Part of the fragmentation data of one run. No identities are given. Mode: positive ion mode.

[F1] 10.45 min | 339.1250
**over 30%** 337.1863, 337.1489, 337.1013, 321.3102, 279.1124, 233.2095, 125.0731, 123.0935, 111.0908, 100.0486, 97.0719
**10 to 30%** 303.2953, 277.1635, 270.9399, 263.1479, 263.1223, 240.2280, 235.9830, 235.1227, 216.1778, 209.2065, 205.0711, 205.0235, 203.0177, 198.1752, 193.1032, 193.0735, 172.9970, 170.9476, 153.1376, 114.0651, 109.0812, 104.9643, 99.0159, 96.0575, 83.0554

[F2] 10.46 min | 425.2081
**over 30%** 425.2068, 423.2310, 423.1927
**10 to 30%** 379.1244, 369.2025, 359.1214, 357.1902, 354.9743, 351.1297, 349.1551, 335.1336, 309.1581, 296.1407, 295.1521, 288.9380, 283.1180, 273.0224, 269.1608, 259.1131, 253.0945, 253.0286, 247.1159, 229.0213, 223.0780, 197.0992, 197.0587, 196.0833, 195.0801, 193.0673, 177.0669, 172.9969, 165.0314, 137.0281, 123.0619, 123.0187, 90.9458

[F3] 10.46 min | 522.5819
**over 30%** 520.5803, 520.2719, 519.3586, 501.3395, 485.3006, 481.2694, 465.3171, 463.2616, 445.3271, 423.2303, 418.2836, 417.2811, 417.1545, 413.2516, 401.9382, 384.1779, 373.1667, 354.9245, 352.8911, 335.1679, 293.1209, 287.1117, 265.1226, 252.1325, 243.0480, 239.1186, 237.1282, 226.9444, 209.0708, 191.8853, 180.0111, 179.0502, 177.0679, 173.0587, 132.9669, 123.0158

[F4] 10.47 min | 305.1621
**over 30%** 303.2965, 303.1257, 176.0590, 163.1259, 96.9973, 90.9502, 80.9165
**10 to 30%** 303.1550, 303.0681, 290.0862, 289.1331, 287.1165, 261.2434, 260.0822, 243.0838, 237.9935, 237.0630, 221.0971, 218.9876, 218.9089, 217.0875, 210.0751, 207.1198, 181.0258, 170.9552, 159.9902, 138.8849, 135.0416, 97.0294

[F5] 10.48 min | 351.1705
**over 30%** 351.1689
**10 to 30%** 349.1711, 349.1485, 283.1023, 216.9084, 80.9166
**up to 10%** 349.2650, 348.9843, 295.0971, 293.1602, 293.1283, 291.1560, 285.0686, 277.1261, 275.1424, 270.0510, 267.1292, 259.1125, 250.1795, 235.0752, 226.9308, 224.0822, 223.0770, 205.7965, 193.0858, 191.0507, 179.0799, 173.0332, 171.0818, 164.8150, 158.9445, 137.0358, 132.9656, 125.0291, 123.0146, 90.9458

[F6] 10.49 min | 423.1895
**over 30%** 423.1921, 421.2919, 421.2131, 365.1817, 363.1999, 363.1612, 353.1460, 344.1623, 284.9443, 237.0941, 235.1207, 228.9522, 226.9326, 218.9051, 217.0265, 216.9075, 215.0802, 205.0698, 195.0839, 181.0665, 171.0438, 163.0547, 118.9555, 90.9469, 80.9155
**10 to 30%** 388.0188, 354.0562, 351.1642, 343.2393, 297.0548, 291.1634, 253.0913, 197.0669, 181.1046, 161.1100, 137.0325

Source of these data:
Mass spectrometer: maXis
Study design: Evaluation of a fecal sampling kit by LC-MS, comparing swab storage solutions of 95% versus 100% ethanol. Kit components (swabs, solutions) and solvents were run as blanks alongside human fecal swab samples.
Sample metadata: run type: blank
Project: 20200205 FecalKit LCMS Evaluation
